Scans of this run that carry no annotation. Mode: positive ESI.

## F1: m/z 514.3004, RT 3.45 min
514.2936 234 / 505.7966 783 / 505.2904 1000 / 504.3075 184 / 503.8167 181 / 503.3230 310 / 502.9418 126 / 502.8452 138 / 502.8152 193 / 471.3166 187 / 452.2516 161 / 448.2957 156 / 397.2459 140 / 371.2322 123 / 362.2426 143 / 345.2922 163 / 335.0609 166 / 327.1995 219 / 254.1391 245 / 243.1537 182 / 239.1466 125 / 221.1378 272 / 210.1175 129 / 177.1125 668 / 134.0910 201 / 133.0860 840 / 101.0621 147 / 90.0642 155 / 89.0616 611 / 87.0412 155

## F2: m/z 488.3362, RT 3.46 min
488.3368 1000 / 486.3335 585 / 486.2978 161 / 485.0930 159 / 481.2589 258 / 472.3171 287 / 471.3176 685 / 459.2906 204 / 457.2423 197 / 451.3460 178 / 441.3073 166 / 438.2620 156 / 432.2792 232 / 393.2047 237 / 385.0450 351 / 371.1902 166 / 360.2698 206 / 355.0536 192 / 349.0303 147 / 307.1992 284 / 305.1524 296 / 281.0999 244 / 261.1277 168 / 223.1603 190 / 221.1420 472 / 221.1046 230 / 207.1717 272 / 204.1009 199 / 193.0509 249 / 191.1309 320 / 177.1137 329 / 145.0847 178 / 133.0865 654 / 131.0858 163 / 131.0702 142 / 99.0447 334

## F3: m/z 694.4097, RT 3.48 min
692.3696 216 / 688.3834 507 / 686.9080 300 / 686.4078 402 / 685.9128 619 / 685.8495 133 / 669.4053 130 / 660.2010 139 / 659.1082 149 / 657.2523 123 / 656.3825 202 / 634.3053 146 / 524.3298 132 / 518.6307 182 / 503.3847 128 / 444.9890 121 / 433.1800 146 / 419.2269 188 / 415.2571 151 / 391.2201 132 / 391.1893 118 / 389.2136 119 / 388.2608 156 / 385.0469 172 / 332.1581 156 / 312.0822 193 / 311.1115 153 / 283.0558 191 / 257.1539 140 / 229.1559 121 / 217.0971 175 / 177.1123 133 / 134.0905 132 / 133.0891 1000 / 111.0809 175 / 89.0603 160

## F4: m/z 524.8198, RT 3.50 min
523.2623 604 / 520.3400 168 / 519.2583 233 / 510.2881 165 / 509.6725 227 / 509.2027 280 / 503.3044 171 / 499.1240 156 / 484.9637 203 / 465.1213 183 / 459.0184 198 / 451.2039 192 / 437.2478 271 / 437.2303 251 / 395.2328 239 / 358.2056 183 / 334.0817 254 / 333.1841 215 / 328.2138 218 / 301.1935 198 / 295.7021 198 / 287.1489 254 / 283.1679 212 / 261.1437 254 / 235.1129 265 / 222.1393 230 / 221.1355 422 / 207.1194 239 / 191.0854 245 / 177.1087 1000 / 147.0630 389 / 133.0848 413 / 103.0359 257 / 102.0673 289 / 90.0644 233 / 89.0589 301

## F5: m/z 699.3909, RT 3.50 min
697.7974 191 / 696.8998 187 / 694.3261 99 / 689.9010 143 / 688.3828 108 / 682.0955 124 / 677.3964 103 / 674.8929 109 / 674.3459 137 / 648.8784 163 / 618.2251 121 / 606.2515 159 / 591.3617 138 / 568.1711 103 / 529.3365 103 / 526.3067 157 / 513.3030 105 / 459.2873 122 / 443.3864 105 / 397.2643 103 / 331.1734 171 / 311.2030 96 / 304.1284 109 / 303.1362 110 / 301.1293 103 / 283.1776 96 / 265.1656 149 / 216.0932 135 / 188.1456 213 / 187.0535 119 / 181.1540 153 / 177.1075 113 / 175.1009 144 / 159.1026 113 / 133.0852 1000 / 89.0583 169

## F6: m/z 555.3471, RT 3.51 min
555.3536 234 / 553.3001 58 / 550.3124 65 / 549.8243 59 / 549.3260 263 / 547.8483 97 / 547.3412 282 / 547.2828 74 / 546.8376 212 / 546.3522 72 / 545.7715 73 / 538.8307 106 / 538.3312 108 / 496.9862 66 / 439.0389 62 / 361.7281 56 / 353.2168 67 / 339.7157 59 / 331.2091 61 / 318.1907 66 / 298.1750 73 / 295.6873 67 / 287.1789 70 / 265.1643 83 / 252.1587 66 / 230.1510 65 / 221.1396 145 / 188.0969 65 / 177.1115 532 / 166.0927 66 / 135.0990 63 / 133.0851 1000 / 131.0719 107 / 124.0761 60 / 89.0586 124

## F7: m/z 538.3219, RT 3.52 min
538.3293 206 / 536.2625 92 / 532.8107 79 / 532.3072 77 / 531.8193 99 / 527.3066 71 / 415.2490 69 / 397.2350 137 / 333.0687 157 / 327.2139 87 / 325.2024 71 / 309.1905 134 / 303.1154 64 / 289.1801 82 / 283.1714 126 / 281.1091 119 / 237.0726 108 / 222.1456 91 / 221.1416 222 / 215.1486 68 / 199.1301 63 / 195.1183 70 / 193.0473 99 / 190.1248 81 / 177.1137 563 / 175.1055 80 / 155.0955 170 / 134.0862 131 / 133.0876 1000 / 133.0659 93 / 117.0909 190 / 115.0775 89 / 111.0711 76 / 103.0400 80 / 91.0592 93 / 89.0594 764

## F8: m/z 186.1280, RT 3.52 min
186.1299 296 / 181.1261 266 / 168.1035 126 / 164.1207 259 / 163.1152 1000 / 146.1038 165 / 145.1012 129 / 127.0828 218 / 114.9527 59 / 86.0608 177

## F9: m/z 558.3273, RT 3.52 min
556.7714 117 / 556.2095 310 / 555.8604 233 / 555.3598 273 / 549.3242 354 / 548.3411 167 / 547.8486 148 / 547.3428 170 / 546.8406 395 / 538.8248 109 / 527.3080 161 / 509.5428 101 / 448.1615 103 / 397.2740 168 / 370.0592 104 / 362.1585 102 / 345.1475 107 / 317.7079 115 / 243.1474 116 / 235.1486 103 / 228.1135 135 / 221.1387 261 / 210.1207 127 / 208.1435 147 / 193.0620 105 / 191.1231 132 / 188.0992 110 / 177.1113 899 / 175.1166 100 / 161.1148 104 / 144.0793 321 / 133.0842 1000 / 89.0596 329

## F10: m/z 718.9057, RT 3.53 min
716.7437 665 / 716.4357 627 / 716.3716 449 / 710.3878 683 / 708.9183 1000 / 674.8752 538 / 674.3735 418 / 666.3667 418 / 665.2494 538 / 660.3857 456 / 650.0258 576 / 635.2943 462 / 632.8723 468 / 613.3240 437 / 603.3405 544 / 549.9987 418 / 541.2369 880 / 481.2662 468 / 437.2383 418 / 429.1067 531 / 375.2276 607 / 371.2259 481 / 366.2459 443 / 333.0799 607 / 327.2089 456 / 327.1751 696 / 323.2221 677 / 305.1758 468 / 287.1451 867 / 270.1857 519 / 261.1270 449 / 249.1522 468 / 243.1163 500 / 222.1325 702 / 133.0867 987 / 93.0703 531

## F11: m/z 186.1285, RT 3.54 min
186.1292 998 / 184.1602 57 / 180.1126 55 / 169.1205 48 / 168.1017 88 / 164.1101 57 / 163.1482 53 / 163.1135 1000 / 157.1209 70 / 146.1025 147 / 145.9306 68 / 145.1864 64 / 145.1242 78 / 145.1035 212 / 142.0858 60 / 131.9314 78 / 127.0919 51 / 107.0881 64 / 102.0975 81

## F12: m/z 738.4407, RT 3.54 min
732.9012 362 / 732.4128 393 / 730.4516 521 / 729.9315 857 / 721.4263 337 / 703.9491 408 / 702.4036 367 / 686.9244 377 / 649.4041 332 / 643.2354 434 / 570.3122 352 / 526.8828 342 / 525.2864 561 / 513.1995 464 / 510.2563 362 / 507.3001 536 / 482.2609 332 / 478.2696 326 / 457.2160 485 / 439.2527 505 / 438.2483 546 / 437.2260 694 / 411.1698 357 / 393.1990 393 / 388.2204 347 / 375.2029 342 / 359.2223 413 / 357.1914 444 / 351.1274 495 / 305.1604 418 / 283.1550 362 / 262.1183 326 / 222.0907 367 / 177.1033 1000 / 157.0571 403 / 132.0801 418

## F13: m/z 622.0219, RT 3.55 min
622.0267 1000 / 620.4692 83 / 620.4172 183 / 620.0203 58 / 602.1357 58 / 599.2952 57 / 579.3196 170 / 558.0162 65 / 545.9280 52 / 544.5989 81 / 541.0250 53 / 540.0008 98 / 521.2628 58 / 477.9883 87 / 455.9952 54 / 404.1868 62 / 393.9758 67 / 390.7073 94 / 345.1676 81 / 336.9510 62 / 332.9284 71 / 329.9528 57 / 297.1917 59 / 296.2001 54 / 292.1758 51 / 284.0345 67 / 272.9379 86 / 259.2149 81 / 245.9343 95 / 228.1181 73 / 227.9162 79 / 225.9233 59 / 191.9570 81 / 186.9667 56 / 181.0969 79 / 155.0901 98

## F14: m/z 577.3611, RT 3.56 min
577.3654 402 / 574.8161 116 / 571.8333 203 / 571.3358 88 / 569.8615 92 / 568.8495 289 / 563.2711 281 / 560.8352 214 / 560.3700 181 / 559.3631 330 / 558.3613 95 / 501.2342 98 / 485.0193 88 / 479.0677 86 / 403.3153 149 / 384.8253 85 / 373.2148 123 / 368.2349 95 / 308.1770 93 / 237.0730 203 / 235.1599 83 / 228.1227 156 / 221.1357 110 / 195.1207 85 / 193.0497 393 / 192.1311 94 / 177.1119 336 / 175.0965 82 / 166.0926 102 / 133.0848 1000 / 117.0935 85 / 103.0401 91 / 102.0674 149 / 101.0586 135 / 90.0618 91 / 89.0590 178

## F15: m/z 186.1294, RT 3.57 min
186.1326 356 / 181.1197 104 / 164.1165 89 / 163.9409 101 / 163.1140 1000 / 162.0032 64 / 146.1076 92 / 145.1044 97 / 127.0978 161 / 117.0903 88 / 91.0515 60

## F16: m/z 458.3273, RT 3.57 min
458.3270 704 / 456.3105 312 / 442.3039 821 / 441.3052 1000 / 441.2564 429 / 440.7381 184 / 439.2563 163 / 412.2488 147 / 411.2771 181 / 411.2009 149 / 408.2005 195 / 383.2681 360 / 373.1561 256 / 370.7691 179 / 349.2882 144 / 349.1819 176 / 343.1645 163 / 332.2590 147 / 329.1526 168 / 307.2108 307 / 278.2075 216 / 274.0873 187 / 263.1853 403 / 261.1758 160 / 221.1346 192 / 219.1566 280 / 213.0832 235 / 205.1460 192 / 195.0626 173 / 166.9750 189 / 161.1144 211 / 133.0862 440 / 117.0933 280 / 115.0735 157 / 103.0751 635 / 89.0870 229

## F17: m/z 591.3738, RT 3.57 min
589.8100 271 / 589.3138 135 / 582.8889 269 / 582.3479 253 / 571.3079 185 / 548.5865 138 / 547.1193 175 / 539.8408 172 / 515.3130 150 / 502.3280 199 / 483.2693 152 / 471.8019 135 / 452.2013 127 / 441.2725 119 / 397.2485 164 / 389.1980 119 / 383.7386 205 / 354.2347 267 / 331.7145 183 / 327.1998 154 / 309.1900 234 / 283.1812 129 / 243.1557 267 / 239.0867 138 / 235.0246 150 / 226.1110 150 / 223.1642 175 / 221.1707 125 / 177.1070 335 / 149.0597 177 / 133.0847 1000 / 124.0805 177 / 103.0400 224 / 91.0621 162 / 89.0510 187 / 88.0506 185

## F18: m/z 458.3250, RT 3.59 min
458.3294 439 / 456.3173 121 / 442.2963 49 / 441.3043 1000 / 437.6727 215 / 388.9827 168 / 387.1220 185 / 383.2927 170 / 371.1394 121 / 341.2326 294 / 333.1607 210 / 333.0961 227 / 331.1907 183 / 321.2428 151 / 321.1992 168 / 311.2598 309 / 308.2025 193 / 296.0907 138 / 289.1837 94 / 287.1340 237 / 267.1204 185 / 263.1831 210 / 255.1114 86 / 251.1688 193 / 205.1405 249 / 203.1384 143 / 192.8842 178 / 178.1194 237 / 161.1167 163 / 147.0997 215 / 147.0694 175 / 137.0969 128 / 133.0845 141 / 117.0911 449

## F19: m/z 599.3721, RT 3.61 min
599.3728 347 / 596.3095 542 / 591.8672 419 / 590.8572 272 / 589.8683 192 / 584.2624 197 / 555.2419 239 / 546.3421 208 / 487.2873 219 / 461.4011 214 / 461.1213 219 / 417.7496 261 / 409.1834 289 / 383.2236 228 / 374.9485 208 / 371.2417 206 / 323.1985 236 / 313.1919 250 / 309.1944 192 / 296.1981 250 / 277.1283 231 / 235.1196 194 / 229.1328 197 / 226.9414 369 / 224.1573 206 / 221.1409 364 / 191.0881 289 / 178.1265 264 / 177.1180 1000 / 166.1158 228 / 163.1014 239 / 147.0689 244 / 133.0996 319 / 133.0813 667 / 91.0575 247 / 89.0600 283

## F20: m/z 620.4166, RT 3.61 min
620.4089 682 / 613.3736 242 / 612.8794 688 / 607.2975 315 / 604.8719 138 / 604.3618 245 / 604.2918 157 / 603.4058 168 / 560.8406 154 / 540.0027 167 / 505.1041 225 / 476.0033 163 / 452.2435 125 / 433.2898 125 / 395.2368 125 / 374.2004 125 / 351.9659 154 / 339.7125 129 / 317.7056 184 / 298.1670 157 / 295.6917 184 / 265.1681 148 / 243.1483 119 / 237.0782 139 / 235.1524 187 / 233.0685 147 / 221.1394 386 / 193.0497 193 / 191.1122 131 / 177.1113 1000 / 158.1042 119 / 147.1066 125 / 133.0876 987 / 131.0769 119 / 110.0734 119 / 89.0590 620

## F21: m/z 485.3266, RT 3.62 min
485.3323 1000 / 482.3768 349 / 475.2292 210 / 473.8040 393 / 465.0428 227 / 464.9812 214 / 443.0885 533 / 437.1407 205 / 429.4156 297 / 428.3080 301 / 427.2887 515 / 422.2035 288 / 385.1133 310 / 371.2357 271 / 366.2522 201 / 351.2423 262 / 329.7837 280 / 297.0334 323 / 287.0117 288 / 264.1131 581 / 263.1853 367 / 249.1570 310 / 243.1390 323 / 241.0324 428 / 217.0875 306 / 205.1417 441 / 186.1246 363 / 185.1153 314 / 161.1216 572 / 147.1208 358 / 147.0970 467 / 133.0864 952 / 130.0472 345 / 103.0733 280 / 101.0585 275 / 89.0597 445

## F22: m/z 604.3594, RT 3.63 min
602.3040 109 / 601.3365 92 / 598.3589 102 / 593.3455 85 / 589.6533 79 / 589.3054 108 / 586.2969 85 / 572.8649 88 / 570.3181 147 / 565.3350 98 / 541.0977 125 / 524.2821 114 / 485.2858 80 / 413.2145 90 / 400.2352 100 / 332.2130 118 / 281.1071 128 / 277.1074 85 / 265.1576 118 / 235.1493 88 / 221.1361 312 / 203.1169 133 / 194.0508 83 / 193.0479 105 / 191.0898 93 / 178.1150 100 / 177.1124 343 / 175.1018 85 / 163.0800 108 / 147.1003 95 / 133.0838 1000 / 132.0705 95 / 103.0363 108 / 90.0616 110 / 89.0609 314 / 87.0465 154

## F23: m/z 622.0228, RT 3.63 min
622.0267 1000 / 620.4180 258 / 619.8850 67 / 619.6551 85 / 619.3141 100 / 618.6551 99 / 615.8718 66 / 615.3459 143 / 613.8957 81 / 613.3809 93 / 612.8751 181 / 597.3253 71 / 551.3465 71 / 540.0059 70 / 477.2416 108 / 455.9866 89 / 423.1982 67 / 414.2473 75 / 290.9232 67 / 261.1435 70 / 260.9391 80 / 250.1419 128 / 243.1562 70 / 237.0763 77 / 226.0621 77 / 222.2295 94 / 199.1348 101 / 193.0482 186 / 191.0766 82 / 177.1121 211 / 164.9590 69 / 163.0977 90 / 133.0855 579 / 117.0906 68 / 115.0762 101 / 103.0378 152

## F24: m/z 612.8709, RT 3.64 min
611.3177 185 / 608.4044 245 / 605.3568 182 / 604.8671 179 / 604.3531 234 / 593.3286 209 / 589.6519 267 / 581.3375 187 / 553.3282 157 / 545.1036 162 / 533.2586 226 / 525.1359 284 / 524.8226 251 / 492.2643 275 / 491.9523 220 / 431.1435 174 / 409.1884 168 / 407.1973 151 / 405.1913 198 / 359.1079 292 / 345.2015 198 / 307.1711 237 / 304.0172 201 / 300.9102 234 / 272.1492 176 / 258.0617 212 / 223.1285 218 / 221.1418 466 / 209.1053 275 / 207.1208 182 / 200.1391 193 / 177.1124 1000 / 133.0925 306 / 117.0760 267 / 89.0618 477 / 85.0679 220

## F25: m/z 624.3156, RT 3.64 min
622.3530 69 / 622.0287 1000 / 621.9012 141 / 621.3891 77 / 620.0567 80 / 613.3698 73 / 612.8753 132 / 608.3054 76 / 604.3818 83 / 581.5910 76 / 559.9166 101 / 521.2647 75 / 491.2597 62 / 421.1887 61 / 419.1833 73 / 325.1304 135 / 310.9485 64 / 309.1922 67 / 295.0688 73 / 277.0963 84 / 273.6992 104 / 269.9336 84 / 265.1664 104 / 246.9242 75 / 243.1475 127 / 240.1296 77 / 221.1419 224 / 193.0484 182 / 177.1093 486 / 168.1105 116 / 143.0698 89 / 133.0842 406 / 131.0680 126 / 119.0722 74 / 89.0601 413 / 80.0577 88

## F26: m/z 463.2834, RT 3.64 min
463.2882 1000 / 461.2722 50 / 461.2327 106 / 460.3013 156 / 459.9181 47 / 448.1621 109 / 447.2454 189 / 442.1602 104 / 429.0820 35 / 426.1288 125 / 425.0906 166 / 415.3157 182 / 413.6948 156 / 351.1134 177 / 345.0670 161 / 321.1570 168 / 314.2631 184 / 310.1597 92 / 306.1943 180 / 303.1101 83 / 293.0823 203 / 258.1237 184 / 256.1101 161 / 248.1585 135 / 241.1430 144 / 228.1216 111 / 203.1117 142 / 175.0928 142 / 142.9358 201 / 133.0838 168 / 127.0724 161 / 116.0725 222 / 89.0513 135

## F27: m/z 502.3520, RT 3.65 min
502.3586 1000 / 500.3595 63 / 500.2665 88 / 487.3300 99 / 486.3442 105 / 485.3312 599 / 479.0264 63 / 467.1560 140 / 435.2144 102 / 427.2875 122 / 379.2055 67 / 361.1181 82 / 321.2311 67 / 309.1356 140 / 300.2002 79 / 296.1864 336 / 271.1051 98 / 267.1283 78 / 263.1914 128 / 263.1547 110 / 253.1731 91 / 249.1477 80 / 233.1379 106 / 228.1148 117 / 221.0943 88 / 203.1230 122 / 200.0731 82 / 191.1292 73 / 177.1133 200 / 154.0281 135 / 147.1018 184 / 134.0880 118 / 133.0871 65 / 131.0718 98 / 115.0750 250 / 103.0750 88

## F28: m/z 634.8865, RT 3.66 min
633.3387 266 / 632.3580 443 / 631.8588 215 / 631.2177 237 / 618.3552 212 / 617.2884 253 / 591.2881 212 / 531.0740 212 / 494.0652 206 / 485.0502 253 / 472.1767 285 / 459.2868 291 / 429.2614 237 / 419.0807 342 / 309.1901 203 / 294.1746 326 / 279.1823 279 / 265.1809 301 / 232.1378 383 / 228.1067 266 / 221.1363 240 / 199.1204 263 / 197.0539 206 / 195.1232 348 / 193.0516 687 / 188.1015 301 / 177.1137 601 / 170.0631 279 / 159.0875 345 / 157.0868 291 / 147.0643 374 / 145.0376 244 / 134.0903 329 / 133.0858 842 / 125.0838 228 / 89.0589 1000

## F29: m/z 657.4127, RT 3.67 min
657.4164 401 / 655.7817 162 / 655.3411 443 / 634.8687 127 / 592.3585 124 / 585.6263 137 / 558.1948 124 / 512.1583 114 / 485.2220 222 / 481.2564 156 / 465.2628 122 / 397.2496 120 / 376.1920 179 / 353.2029 251 / 348.1996 169 / 344.9875 160 / 329.1425 179 / 328.2132 236 / 318.2098 171 / 317.1596 129 / 309.1856 122 / 307.0716 129 / 301.1826 194 / 265.1721 194 / 250.1386 129 / 243.1532 181 / 221.1367 422 / 208.1361 137 / 178.1121 150 / 177.1155 633 / 155.1224 270 / 134.0898 293 / 133.0854 1000 / 131.0694 240

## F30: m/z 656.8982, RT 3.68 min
655.3510 334 / 648.4258 222 / 598.9454 248 / 590.2906 299 / 575.1594 219 / 568.2910 277 / 562.2913 251 / 499.2895 199 / 429.2490 196 / 399.1795 241 / 395.2373 225 / 392.1874 206 / 390.2064 351 / 373.1932 190 / 371.2246 235 / 348.1924 254 / 337.0309 267 / 328.2188 244 / 320.2116 196 / 307.0971 212 / 297.8258 267 / 296.1911 440 / 295.6853 264 / 293.1158 193 / 289.1407 177 / 288.1772 251 / 276.1527 241 / 265.1599 515 / 257.1278 251 / 246.0004 174 / 221.1421 299 / 188.1031 273 / 178.1130 534 / 177.1136 1000 / 133.0850 678 / 89.0583 260

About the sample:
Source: Homo sapiens
Acquired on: maXis
Preparation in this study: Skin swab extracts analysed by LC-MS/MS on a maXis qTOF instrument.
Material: skin swab extract
Data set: skin swabs
